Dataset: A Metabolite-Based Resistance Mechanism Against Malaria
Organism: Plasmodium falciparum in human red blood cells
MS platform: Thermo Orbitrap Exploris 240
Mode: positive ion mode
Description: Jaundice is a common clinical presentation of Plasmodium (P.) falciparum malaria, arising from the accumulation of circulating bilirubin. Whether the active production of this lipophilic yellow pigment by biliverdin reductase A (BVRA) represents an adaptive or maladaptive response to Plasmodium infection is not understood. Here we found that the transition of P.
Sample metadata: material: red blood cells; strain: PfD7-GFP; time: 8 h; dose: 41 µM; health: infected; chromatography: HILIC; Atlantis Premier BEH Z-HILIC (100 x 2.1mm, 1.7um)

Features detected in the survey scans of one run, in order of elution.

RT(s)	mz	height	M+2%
46	338.2169	7.4e4	-
46	601.4383	7.1e4	-
46	661.1549	7.0e4	-
46	235.1688	7.0e4	-
46	335.2787	6.8e4	-
46	349.2941	6.8e4	-
47	286.9577	5.7e5	-
47	284.9607	5.5e5	-
47	294.2421	4.6e5	-
47	299.1823	3.5e5	-
47	432.2372	3.3e5	-
47	460.2685	3.1e5	-
47	368.2636	3.0e5	-
47	315.1562	2.2e5	-
47	225.1481	1.8e5	-
47	415.2108	1.6e5	-
47	288.9548	1.4e5	-
47	208.0964	1.4e5	-
47	366.2844	1.3e5	-
47	359.1594	1.3e5	-
47	440.3210	1.2e5	-
47	308.2063	1.1e5	-
47	435.2118	1.0e5	-
47	318.1905	9.0e4	-
47	249.2056	8.4e4	-
47	663.2649	8.3e4	-
47	248.1430	8.1e4	-
47	278.2473	8.0e4	-
47	321.2265	7.9e4	-
47	346.2139	7.8e4	-
47	311.1849	7.6e4	-
47	324.2738	7.5e4	-
47	200.2005	6.9e4	-
47	412.2896	6.8e4	-
48	547.2177	5.5e5	-
48	293.1954	4.7e5	-
48	254.1019	4.6e5	-
48	338.2531	3.3e5	-
48	331.1283	3.3e5	-
48	310.2219	3.2e5	-
48	625.1773	2.0e5	54
48	178.0859	1.8e5	-
48	382.2792	1.6e5	-
48	241.1431	1.3e5	-
48	271.1073	1.3e5	-
48	272.1430	1.3e5	-
48	158.1536	1.2e5	-
48	256.2267	1.2e5	-
48	562.2171	1.1e5	-
48	242.2110	1.1e5	-
48	324.2011	1.1e5	-
48	286.2008	1.1e5	-
48	235.1900	1.0e5	-
48	345.2894	9.0e4	-
48	354.2480	8.6e4	-
48	101.0594	7.6e4	-
48	613.2646	6.8e4	-
49	269.1280	5.1e5	-
49	367.2683	4.6e5	-
49	324.2375	2.8e5	-
49	392.2174	2.6e5	-
49	255.1124	1.8e5	-
49	279.1798	1.1e5	-
49	296.2063	1.1e5	-
49	391.1857	1.0e5	-
49	404.2061	1.0e5	-
49	369.1414	1.0e5	-
49	273.2532	9.5e4	-
49	198.1121	7.7e4	-
49	211.1689	7.5e4	-
49	412.3261	7.5e4	-
49	272.2215	7.0e4	-
49	389.2501	6.9e4	-
49	235.1536	6.9e4	-
49	629.1729	6.8e4	-
49	352.2688	6.8e4	-
50	214.1798	5.3e5	-
50	288.1378	5.2e5	-
50	80.0493	4.5e5	-
50	375.1544	4.4e5	-
50	99.0995	3.8e5	-
50	182.1536	2.1e5	-
50	244.1539	1.9e5	-
50	82.0649	1.9e5	-
50	152.0704	1.8e5	-
50	480.2124	1.6e5	-
50	227.1275	1.2e5	-
50	242.1747	1.2e5	-
50	389.1702	1.0e5	-
50	478.1965	9.9e4	-
50	292.2267	9.6e4	-
50	268.2115	9.4e4	-
50	259.2376	8.7e4	-
50	421.1964	7.4e4	-
50	340.2323	7.0e4	-
50	466.1966	6.6e4	-
51	244.1903	6.0e5	-
51	345.1439	5.4e5	-
51	226.1798	5.0e5	-
51	354.2844	3.7e5	-
